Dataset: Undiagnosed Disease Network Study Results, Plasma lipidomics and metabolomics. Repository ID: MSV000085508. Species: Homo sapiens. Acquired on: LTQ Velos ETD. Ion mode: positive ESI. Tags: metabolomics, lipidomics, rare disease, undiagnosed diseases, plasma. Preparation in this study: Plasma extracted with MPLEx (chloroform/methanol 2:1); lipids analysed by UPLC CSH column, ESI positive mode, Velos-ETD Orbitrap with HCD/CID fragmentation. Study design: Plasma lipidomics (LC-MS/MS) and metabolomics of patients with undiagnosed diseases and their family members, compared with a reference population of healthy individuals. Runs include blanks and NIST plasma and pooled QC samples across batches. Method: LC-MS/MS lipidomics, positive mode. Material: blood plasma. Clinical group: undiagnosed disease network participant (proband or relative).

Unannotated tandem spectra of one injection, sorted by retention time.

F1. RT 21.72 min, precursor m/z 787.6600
184.013 (999), 184.986 (230), 185.978 (66), 768.693 (26), 769.644 (140)

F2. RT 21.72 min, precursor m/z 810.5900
125.000 (31), 146.982 (638), 184.073 (999), 467.253 (33), 605.550 (340), 626.574 (72), 627.531 (528), 750.568 (31), 751.523 (188), 810.598 (82)

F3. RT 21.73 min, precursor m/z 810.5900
184.012 (74), 627.502 (205), 749.655 (24), 750.773 (190), 751.500 (999)

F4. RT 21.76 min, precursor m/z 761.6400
183.953 (999), 184.970 (245), 186.073 (94), 742.709 (24), 743.529 (124)

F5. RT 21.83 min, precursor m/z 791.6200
125.000 (31), 184.073 (999), 185.077 (294), 186.077 (188)

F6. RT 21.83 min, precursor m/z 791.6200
184.021 (999), 185.022 (329), 186.021 (159), 762.120 (28)

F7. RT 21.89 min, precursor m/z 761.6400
183.999 (999), 185.032 (305), 186.038 (90), 743.539 (162)

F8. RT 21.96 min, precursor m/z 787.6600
184.030 (999), 185.032 (254), 186.092 (67), 768.580 (28), 769.601 (126)

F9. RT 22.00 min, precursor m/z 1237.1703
831.344 (97), 1012.921 (50), 1025.894 (49), 1026.987 (69), 1099.130 (44), 1099.961 (53), 1100.893 (508), 1114.781 (513), 1130.125 (74), 1130.897 (359), 1188.885 (999), 1202.895 (631), 1204.937 (134), 1220.905 (224)

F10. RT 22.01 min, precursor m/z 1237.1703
830.924 (347), 831.567 (145), 832.309 (51), 1026.018 (103), 1099.966 (439), 1112.891 (69), 1114.040 (456), 1129.161 (69), 1130.013 (382), 1187.974 (999), 1201.464 (103), 1202.157 (577), 1203.954 (154), 1220.059 (201)

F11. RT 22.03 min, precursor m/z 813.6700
184.033 (999), 185.035 (228), 185.988 (58), 794.661 (54), 795.628 (152)

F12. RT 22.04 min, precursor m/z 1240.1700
1028.894 (79), 1101.999 (127), 1102.959 (361), 1115.290 (77), 1116.875 (455), 1132.138 (156), 1132.943 (664), 1190.058 (160), 1190.924 (999), 1204.423 (139), 1205.060 (570), 1206.510 (140), 1207.119 (116), 1222.834 (239)

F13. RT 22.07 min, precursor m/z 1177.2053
878.907 (83), 952.922 (66), 966.899 (182), 1040.414 (101), 1041.044 (494), 1054.928 (350), 1071.024 (152), 1128.881 (999), 1129.771 (52), 1143.177 (71), 1144.425 (111), 1145.152 (167), 1160.338 (118), 1161.122 (282)

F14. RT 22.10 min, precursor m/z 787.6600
184.021 (999), 185.019 (299), 186.077 (78), 768.657 (23), 769.668 (139)

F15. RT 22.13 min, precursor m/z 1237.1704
831.277 (40), 832.226 (49), 1026.929 (60), 1099.916 (76), 1100.822 (342), 1101.444 (63), 1114.038 (54), 1114.936 (284), 1130.893 (281), 1188.858 (999), 1203.006 (303), 1205.013 (198), 1220.896 (353), 1221.702 (49)

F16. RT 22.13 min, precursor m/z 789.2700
184.049 (422), 185.004 (45), 207.055 (89), 237.061 (999), 238.069 (436), 311.107 (116), 312.089 (83), 355.076 (60), 356.063 (58), 371.079 (62), 372.185 (69), 445.166 (37), 446.103 (58), 460.194 (49)

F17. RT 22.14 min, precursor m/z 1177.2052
743.911 (155), 877.945 (110), 951.946 (140), 966.021 (267), 1040.128 (693), 1054.087 (300), 1069.964 (97), 1127.386 (389), 1128.060 (999), 1141.932 (680), 1144.005 (555), 1144.857 (79), 1159.328 (253), 1160.013 (629)

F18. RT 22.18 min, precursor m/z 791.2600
163.060 (23), 184.073 (215), 185.077 (48), 221.084 (23), 223.064 (21), 237.079 (999), 238.080 (519), 239.075 (388), 240.077 (110), 311.098 (45), 312.098 (31), 650.583 (36)

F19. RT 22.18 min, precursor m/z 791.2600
184.104 (95), 206.943 (95), 237.042 (999), 238.046 (611), 239.050 (498), 240.126 (132), 311.155 (98), 312.139 (98), 313.167 (63), 356.098 (62), 372.131 (55), 536.085 (61), 650.666 (136), 748.551 (73)

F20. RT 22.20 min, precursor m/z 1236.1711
1011.999 (72), 1026.047 (135), 1099.868 (662), 1113.053 (125), 1114.079 (600), 1130.224 (132), 1187.378 (170), 1188.033 (999), 1201.308 (82), 1202.131 (440), 1203.968 (373), 1219.366 (146), 1220.128 (431), 1221.524 (98)

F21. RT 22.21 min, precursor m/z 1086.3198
282.138 (88), 340.986 (94), 355.049 (269), 356.040 (174), 429.171 (136), 430.138 (83), 503.215 (87), 504.186 (75), 966.094 (135), 1038.217 (209), 1052.354 (135), 1054.020 (999), 1069.466 (91), 1070.184 (544)

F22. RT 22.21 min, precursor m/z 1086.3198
266.955 (43), 281.030 (83), 341.021 (62), 355.077 (248), 370.992 (44), 429.041 (144), 445.028 (79), 503.029 (140), 964.895 (291), 1037.139 (176), 1051.354 (57), 1052.279 (122), 1052.961 (999), 1068.897 (769)

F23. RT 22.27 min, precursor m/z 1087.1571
832.169 (21), 894.154 (28), 966.902 (29), 967.917 (185), 983.849 (26), 1040.215 (28), 1055.909 (999), 1056.708 (23), 1071.887 (874), 1072.847 (39)

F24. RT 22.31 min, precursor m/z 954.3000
163.060 (47), 207.068 (32), 223.063 (38), 237.079 (999), 238.080 (252), 239.075 (197), 281.050 (22), 311.097 (56), 312.099 (20)

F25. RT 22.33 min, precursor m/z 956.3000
163.060 (56), 207.069 (23), 223.063 (35), 237.079 (999), 238.080 (381), 239.076 (479), 240.076 (75), 241.071 (30), 311.098 (49), 312.098 (32), 313.094 (42)

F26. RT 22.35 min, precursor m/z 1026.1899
147.065 (370), 149.045 (683), 207.031 (130), 221.084 (715), 281.050 (288), 341.016 (150), 400.983 (329), 460.951 (374), 534.971 (474), 594.937 (601), 654.904 (347), 668.953 (218), 728.922 (999), 742.975 (295)

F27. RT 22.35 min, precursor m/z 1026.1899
816.997 (28), 831.021 (35), 904.446 (32), 905.096 (309), 993.001 (999), 1009.012 (129)

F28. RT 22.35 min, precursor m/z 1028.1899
819.045 (24), 833.031 (26), 905.261 (21), 906.378 (71), 907.050 (269), 993.593 (20), 994.981 (999), 995.627 (31), 1010.994 (146)

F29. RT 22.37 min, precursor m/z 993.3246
221.059 (23), 563.004 (21), 609.032 (24), 682.965 (41), 697.011 (25), 742.891 (52), 757.072 (30), 771.004 (48), 817.062 (125), 830.991 (258), 904.883 (999)

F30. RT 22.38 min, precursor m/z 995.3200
608.920 (41), 623.021 (31), 624.962 (37), 744.757 (69), 759.101 (31), 812.404 (70), 818.909 (137), 830.983 (49), 832.037 (82), 832.940 (184), 833.734 (48), 905.060 (79), 906.312 (109), 906.987 (999)

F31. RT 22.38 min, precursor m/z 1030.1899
834.911 (26), 906.997 (37), 908.067 (61), 908.955 (246), 996.878 (999), 997.596 (32), 1012.392 (34), 1013.105 (104)

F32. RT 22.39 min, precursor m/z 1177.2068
907.223 (36), 953.121 (106), 966.978 (67), 1040.345 (62), 1041.044 (384), 1054.395 (86), 1055.172 (138), 1128.981 (594), 1141.804 (44), 1143.065 (999), 1144.460 (79), 1145.158 (159), 1158.358 (38), 1160.915 (324)

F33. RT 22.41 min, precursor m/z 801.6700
184.027 (999), 185.038 (225), 186.044 (62), 782.690 (89), 783.649 (124)

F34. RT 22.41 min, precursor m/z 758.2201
147.065 (266), 149.045 (407), 207.032 (125), 221.084 (444), 225.043 (177), 281.051 (999), 299.061 (446), 326.965 (132), 341.017 (681), 344.976 (106), 355.069 (400), 359.028 (328), 415.036 (486), 429.089 (161)

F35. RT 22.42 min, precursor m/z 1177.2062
877.880 (62), 951.827 (123), 966.059 (117), 1038.845 (108), 1039.929 (674), 1053.003 (48), 1053.921 (280), 1127.222 (86), 1127.950 (509), 1141.383 (178), 1142.032 (999), 1143.975 (123), 1159.174 (72), 1160.017 (350)

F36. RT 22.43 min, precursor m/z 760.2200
147.065 (360), 149.045 (680), 221.084 (558), 281.051 (999), 282.051 (390), 283.048 (448), 299.061 (474), 341.017 (573), 342.018 (327), 343.015 (490), 355.069 (285), 359.028 (287), 415.036 (318), 417.034 (426)

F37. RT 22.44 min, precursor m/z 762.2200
147.065 (405), 149.045 (740), 221.084 (507), 281.051 (743), 282.051 (559), 283.048 (999), 299.061 (338), 301.059 (445), 341.017 (362), 342.018 (338), 343.015 (737), 357.068 (405), 361.025 (380), 417.034 (495)

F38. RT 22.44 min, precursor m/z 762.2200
281.007 (702), 282.023 (561), 283.018 (999), 284.040 (333), 342.990 (241), 430.030 (209), 431.050 (527), 432.042 (296), 433.018 (332), 504.079 (214), 505.039 (799), 506.072 (537), 507.051 (868), 638.526 (286)

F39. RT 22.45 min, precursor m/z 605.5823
299.172 (934), 300.319 (28), 346.242 (721), 569.654 (61), 570.485 (923), 588.416 (999)

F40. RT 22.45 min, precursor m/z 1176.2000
831.019 (57), 876.801 (55), 890.556 (35), 905.040 (31), 950.819 (256), 964.914 (264), 1038.262 (56), 1038.975 (876), 1052.872 (229), 1068.869 (68), 1126.945 (891), 1140.930 (999), 1142.923 (206), 1158.953 (430)

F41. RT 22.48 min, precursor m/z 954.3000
163.060 (43), 207.068 (37), 223.063 (34), 237.079 (999), 238.079 (242), 239.076 (194), 311.097 (54), 312.098 (22)

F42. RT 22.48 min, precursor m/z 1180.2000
793.204 (121), 954.553 (105), 968.021 (122), 969.000 (113), 1041.082 (85), 1042.880 (879), 1057.090 (233), 1072.950 (165), 1130.082 (93), 1131.084 (615), 1144.908 (999), 1146.010 (89), 1147.006 (204), 1163.058 (154)

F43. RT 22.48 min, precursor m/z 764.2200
149.045 (693), 151.041 (506), 223.081 (518), 262.252 (450), 281.051 (441), 282.051 (438), 283.048 (999), 284.048 (527), 285.045 (438), 301.059 (515), 343.015 (734), 344.015 (469), 345.013 (528), 639.587 (439)

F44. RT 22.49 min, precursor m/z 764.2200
281.055 (408), 282.036 (428), 283.052 (999), 284.027 (560), 285.041 (508), 431.075 (321), 432.065 (409), 433.056 (517), 505.076 (373), 506.074 (500), 507.067 (946), 508.064 (566), 509.065 (401), 639.576 (454)

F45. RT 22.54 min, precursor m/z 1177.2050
746.159 (37), 833.595 (35), 968.162 (96), 1039.988 (38), 1040.877 (145), 1042.011 (350), 1055.146 (40), 1056.092 (125), 1072.115 (64), 1129.203 (47), 1130.004 (354), 1143.989 (999), 1144.653 (65), 1145.900 (73)

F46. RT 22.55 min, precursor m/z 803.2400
184.004 (858), 184.995 (174), 186.061 (56), 414.262 (107), 509.269 (62), 661.643 (135), 662.703 (67), 679.525 (97), 680.569 (48), 714.834 (27), 759.536 (999), 760.499 (392), 784.675 (93), 785.714 (44)

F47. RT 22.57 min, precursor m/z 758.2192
147.065 (254), 149.045 (447), 207.032 (125), 221.084 (452), 225.042 (184), 281.051 (999), 299.061 (471), 326.965 (122), 341.017 (721), 344.976 (103), 355.069 (407), 359.028 (348), 415.036 (519), 429.088 (171)

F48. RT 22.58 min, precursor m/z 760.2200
147.065 (396), 149.045 (601), 221.084 (485), 281.051 (999), 282.051 (357), 283.048 (431), 299.061 (449), 341.017 (552), 342.018 (321), 343.015 (478), 355.069 (275), 357.067 (274), 415.036 (264), 417.034 (388)

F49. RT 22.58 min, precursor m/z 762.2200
147.065 (424), 149.044 (764), 221.084 (629), 223.080 (515), 281.051 (763), 282.051 (644), 283.048 (999), 299.061 (407), 301.058 (538), 341.017 (468), 343.015 (839), 357.067 (545), 417.034 (582), 638.584 (782)

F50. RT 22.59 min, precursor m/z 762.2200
280.967 (604), 281.975 (526), 282.978 (999), 283.976 (299), 284.954 (230), 342.937 (229), 430.979 (501), 432.017 (327), 432.987 (362), 504.088 (241), 505.040 (846), 506.030 (478), 507.007 (973), 638.519 (793)

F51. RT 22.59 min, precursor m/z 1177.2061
534.903 (43), 745.132 (29), 952.977 (166), 965.881 (33), 966.920 (97), 1040.906 (549), 1054.053 (92), 1055.013 (235), 1129.020 (518), 1141.568 (31), 1143.021 (999), 1145.009 (94), 1145.965 (53), 1160.999 (94)

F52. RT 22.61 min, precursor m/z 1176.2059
817.732 (76), 892.219 (101), 951.898 (103), 965.760 (236), 1039.999 (335), 1053.458 (236), 1054.089 (165), 1069.918 (107), 1127.189 (95), 1127.989 (558), 1141.431 (320), 1142.099 (999), 1143.893 (231), 1160.042 (428)

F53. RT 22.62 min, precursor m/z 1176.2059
668.997 (34), 876.986 (35), 950.981 (126), 964.353 (30), 965.004 (266), 1038.931 (573), 1052.908 (275), 1069.071 (102), 1127.036 (569), 1139.935 (66), 1141.058 (999), 1143.115 (139), 1158.268 (57), 1159.118 (337)

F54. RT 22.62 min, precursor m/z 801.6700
184.022 (999), 184.981 (228), 186.030 (59), 782.605 (57), 783.690 (127)

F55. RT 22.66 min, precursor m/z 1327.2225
744.240 (74), 1027.078 (143), 1101.035 (214), 1114.784 (188), 1188.954 (742), 1201.316 (86), 1202.950 (321), 1205.048 (225), 1220.967 (368), 1262.885 (71), 1271.615 (77), 1276.927 (999), 1293.052 (245), 1310.566 (73)

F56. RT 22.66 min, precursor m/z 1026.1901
683.103 (23), 742.972 (38), 817.003 (71), 831.020 (74), 905.017 (517), 937.989 (28), 992.470 (169), 993.097 (999), 1009.054 (726)

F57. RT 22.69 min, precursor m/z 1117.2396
613.383 (91), 631.598 (153), 818.930 (96), 907.041 (228), 981.065 (187), 994.243 (197), 995.098 (999), 1009.195 (76), 1010.841 (639), 1011.488 (66), 1069.061 (412), 1083.041 (199), 1084.932 (98), 1101.121 (279)

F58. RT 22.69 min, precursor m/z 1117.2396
149.044 (187), 220.125 (71), 221.086 (139), 250.252 (92), 262.253 (999), 264.267 (89), 280.262 (90), 281.315 (70), 465.044 (75), 491.847 (75), 537.502 (79), 614.620 (95), 666.209 (73), 811.359 (74)

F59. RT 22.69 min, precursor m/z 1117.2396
262.243 (123), 612.681 (140), 630.592 (234), 631.650 (131), 906.088 (238), 980.067 (192), 993.004 (253), 994.015 (999), 1009.165 (112), 1010.015 (631), 1068.028 (371), 1082.090 (166), 1084.047 (158), 1099.995 (242)

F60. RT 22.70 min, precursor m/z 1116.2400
262.264 (66), 612.537 (135), 630.551 (107), 831.057 (63), 904.914 (263), 954.595 (70), 979.084 (178), 991.847 (45), 993.025 (999), 1008.945 (717), 1066.959 (426), 1081.024 (138), 1082.958 (82), 1099.075 (213)
